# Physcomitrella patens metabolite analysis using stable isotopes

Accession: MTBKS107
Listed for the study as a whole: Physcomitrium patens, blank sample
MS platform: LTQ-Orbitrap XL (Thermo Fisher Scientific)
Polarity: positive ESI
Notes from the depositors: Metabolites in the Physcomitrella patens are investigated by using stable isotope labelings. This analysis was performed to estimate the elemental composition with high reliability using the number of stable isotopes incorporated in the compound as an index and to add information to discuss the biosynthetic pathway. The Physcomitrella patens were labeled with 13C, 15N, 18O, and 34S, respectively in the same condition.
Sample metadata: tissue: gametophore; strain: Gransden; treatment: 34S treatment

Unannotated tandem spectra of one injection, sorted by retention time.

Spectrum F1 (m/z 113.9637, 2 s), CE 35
+++ 30-100% at m/z 73.0132	86.1182	96.0007	101.9425.
++ 5-30% at m/z 55.0451	72.1011	84.0787	85.1097.
+ 0-5% at m/z 67.9184.

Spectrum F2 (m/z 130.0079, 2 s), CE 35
+++ 30-100% at m/z 84.0167.
++ 5-30% at m/z 74.0559	85.9566	88.9416	101.9921.
+ 0-5% at m/z 112.0124.

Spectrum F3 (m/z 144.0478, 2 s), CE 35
+++ 30-100% at m/z 100.0244	103.0523	126.0466.
++ 5-30% at m/z 85.0445	98.0908	102.0189	113.0314	114.1037	116.1262	134.8641.
+ 0-5% at m/z 84.0728	98.9821	126.9816.

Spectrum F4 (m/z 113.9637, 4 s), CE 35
+++ 30-100% at m/z 70.0707	86.0845	95.9937	97.0861	110.9776.
++ 5-30% at m/z 55.0752	79.0934	81.9730	83.0010	84.9378	107.9861.
+ 0-5% at m/z 58.9929	100.8684	102.9722.

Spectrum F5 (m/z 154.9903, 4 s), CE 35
+++ 30-100% at m/z 113.9849.
++ 5-30% at m/z 96.9690	110.9635	137.1145.
+ 0-5% at m/z 93.0402	109.0255.

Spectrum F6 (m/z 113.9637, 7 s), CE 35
+++ 30-100% at m/z 73.0334	95.9815.
++ 5-30% at m/z 72.0446	86.0744	96.9711.
+ 0-5% at m/z 69.9995	70.9348.

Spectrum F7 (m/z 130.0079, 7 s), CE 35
+++ 30-100% at m/z 83.9767.
++ 5-30% at m/z 74.0985	86.0951	88.9652	102.0419	112.0613.

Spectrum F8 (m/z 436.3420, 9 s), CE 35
+++ 30-100% at m/z 391.0688.
++ 5-30% at m/z 390.4043.
+ 0-5% at m/z 417.7320.

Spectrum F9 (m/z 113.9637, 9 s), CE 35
+++ 30-100% at m/z 70.0573	86.0652	97.0268	99.0828	104.8964.
++ 5-30% at m/z 56.0068	73.9025	90.9713	106.9544.
+ 0-5% at m/z 62.9500.

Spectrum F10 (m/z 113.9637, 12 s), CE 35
+++ 30-100% at m/z 70.0233	85.9828	96.0314	101.9496.
++ 5-30% at m/z 56.0408	57.0459	82.0568	83.0508	94.0600	99.0855	100.9482	105.1380.

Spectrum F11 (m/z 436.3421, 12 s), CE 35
+++ 30-100% at m/z 391.0059.

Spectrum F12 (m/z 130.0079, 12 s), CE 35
+++ 30-100% at m/z 83.9877.
++ 5-30% at m/z 74.1064	86.1064	89.0706	102.1057.
+ 0-5% at m/z 112.0891.

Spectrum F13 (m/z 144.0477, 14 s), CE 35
+++ 30-100% at m/z 97.9747	99.8848	126.0909.
++ 5-30% at m/z 84.0172	84.9027	102.0719	103.0794.
+ 0-5% at m/z 72.0138	88.0724	113.9571.

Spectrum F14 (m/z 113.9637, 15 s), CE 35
+++ 30-100% at m/z 72.0321	73.0016	95.8653	97.0286.
++ 5-30% at m/z 58.0406	68.0834	69.0783	70.0070	71.0747	83.9538	84.9185	86.0837.
+ 0-5% at m/z 111.0280.

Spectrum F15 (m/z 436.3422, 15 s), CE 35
+++ 30-100% at m/z 390.9359.

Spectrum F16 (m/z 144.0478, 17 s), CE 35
+++ 30-100% at m/z 97.9788	100.0287	101.9331	102.9986	126.0268.
++ 5-30% at m/z 85.0668	99.0809	114.0664	115.0710	116.1281	127.1283	131.9470.
+ 0-5% at m/z 96.0999	124.1261.

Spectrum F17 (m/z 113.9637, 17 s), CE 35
+++ 30-100% at m/z 72.9686	86.0194.
++ 5-30% at m/z 72.0993	82.0473	83.9564	96.0266	97.0558	105.0193.
+ 0-5% at m/z 69.9825.

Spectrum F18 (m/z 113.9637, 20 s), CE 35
+++ 30-100% at m/z 73.0234	86.0373	95.9299.
++ 5-30% at m/z 54.9325	68.0179	71.9983	78.9029	83.8954	84.9740	87.1061	97.0894	99.0323.
+ 0-5% at m/z 71.0018.

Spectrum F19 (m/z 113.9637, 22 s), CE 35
+++ 30-100% at m/z 73.0407	92.9625.
++ 5-30% at m/z 68.0981	82.0930	85.0268	97.0993	100.9407	105.1103.
+ 0-5% at m/z 83.9026.

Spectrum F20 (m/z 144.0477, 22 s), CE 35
+++ 30-100% at m/z 98.0036	102.9972	126.0433.
++ 5-30% at m/z 84.8995	100.0541	101.9520	113.0734	113.9403	115.9854.
+ 0-5% at m/z 132.1401.

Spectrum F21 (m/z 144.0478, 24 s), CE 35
+++ 30-100% at m/z 98.0949	100.0737	102.9886	126.0641.
++ 5-30% at m/z 84.0552	84.9580	88.0943	101.9708	114.1142	114.9813	116.0738	127.1596	131.9834	134.9940.
+ 0-5% at m/z 74.0449	94.8608	99.0054	124.1091.

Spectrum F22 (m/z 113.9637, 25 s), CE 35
+++ 30-100% at m/z 72.9975	86.1132	96.0229	97.1024.
++ 5-30% at m/z 68.0397	69.0666	78.9316	84.1064	84.9632	87.0992	99.0694	111.1191.
+ 0-5% at m/z 56.0167	103.0332.

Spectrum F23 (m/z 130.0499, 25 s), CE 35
+++ 30-100% at m/z 84.0284.
++ 5-30% at m/z 74.0929	85.9523	89.0616	102.0736.
+ 0-5% at m/z 109.0932	110.0317	112.1104.

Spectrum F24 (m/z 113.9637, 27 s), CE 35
+++ 30-100% at m/z 72.9156	95.9541	97.0373.
++ 5-30% at m/z 68.0888	69.9824	79.1083	80.0332	84.1108	84.8901	87.0193	99.9916.

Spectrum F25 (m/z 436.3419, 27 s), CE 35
+++ 30-100% at m/z 390.9340.

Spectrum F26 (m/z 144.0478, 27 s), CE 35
+++ 30-100% at m/z 102.9726	126.0039.
++ 5-30% at m/z 84.9833	98.0385	100.0003	102.0183	114.0831.
+ 0-5% at m/z 113.1110.

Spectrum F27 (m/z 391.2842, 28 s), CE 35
+++ 30-100% at m/z 149.0114	278.9121.
++ 5-30% at m/z 166.9994.
+ 0-5% at m/z 150.1269	279.9951	372.8565.

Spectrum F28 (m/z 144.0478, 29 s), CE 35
+++ 30-100% at m/z 98.0955	103.0900	126.1036.
++ 5-30% at m/z 85.0334	100.0720	102.0077	115.9879	121.0243.
+ 0-5% at m/z 112.9423	114.9701.

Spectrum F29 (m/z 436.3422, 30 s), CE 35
+++ 30-100% at m/z 390.9241.
+ 0-5% at m/z 418.3713.

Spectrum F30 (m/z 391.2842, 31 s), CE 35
+++ 30-100% at m/z 149.0368	278.9351.
++ 5-30% at m/z 150.1081	167.0505.
+ 0-5% at m/z 279.9726.

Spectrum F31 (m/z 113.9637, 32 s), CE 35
+++ 30-100% at m/z 86.0621	96.0050.
++ 5-30% at m/z 55.9853	70.9408	74.0612	81.0851	84.0457	96.9017.
+ 0-5% at m/z 103.0806.

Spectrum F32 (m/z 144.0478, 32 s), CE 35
+++ 30-100% at m/z 100.0733	126.0193.
++ 5-30% at m/z 84.8977	97.9307	101.9571	103.0732	114.9907	116.0439	127.0328.
+ 0-5% at m/z 99.0772	121.0458.

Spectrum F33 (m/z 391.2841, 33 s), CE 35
+++ 30-100% at m/z 149.0337	278.9104.
++ 5-30% at m/z 166.9788.
+ 0-5% at m/z 150.0837.

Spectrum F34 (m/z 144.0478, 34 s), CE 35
+++ 30-100% at m/z 98.0529	126.1022.
++ 5-30% at m/z 85.0933	100.0736	102.0042	102.9747	114.0428	116.0882.
+ 0-5% at m/z 114.9881	121.0060.

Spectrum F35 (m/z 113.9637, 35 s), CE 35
+++ 30-100% at m/z 73.0045	96.1064.
++ 5-30% at m/z 59.0435	68.0562	70.0981	72.0774	99.0913.
+ 0-5% at m/z 71.0582	79.9942	82.0867.

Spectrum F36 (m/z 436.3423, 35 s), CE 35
+++ 30-100% at m/z 391.1275.

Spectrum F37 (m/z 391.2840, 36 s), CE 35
+++ 30-100% at m/z 149.1350	278.9184.
++ 5-30% at m/z 166.9921	260.1300	260.8262.
+ 0-5% at m/z 150.0767.

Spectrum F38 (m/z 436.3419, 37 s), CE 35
+++ 30-100% at m/z 390.9584.

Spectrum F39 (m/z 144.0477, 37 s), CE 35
+++ 30-100% at m/z 98.0696	103.0865	126.0657.
++ 5-30% at m/z 85.0523	88.0742	99.9264	102.0888	113.1410	114.0994	116.1156	124.1228	134.8213.
+ 0-5% at m/z 114.9837	121.0962.

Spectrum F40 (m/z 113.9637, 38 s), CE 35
+++ 30-100% at m/z 72.9541	85.9933	96.0625.
++ 5-30% at m/z 69.9858	71.0597	84.0802	86.9362	97.0388	100.0145.
+ 0-5% at m/z 57.9923	81.8747.
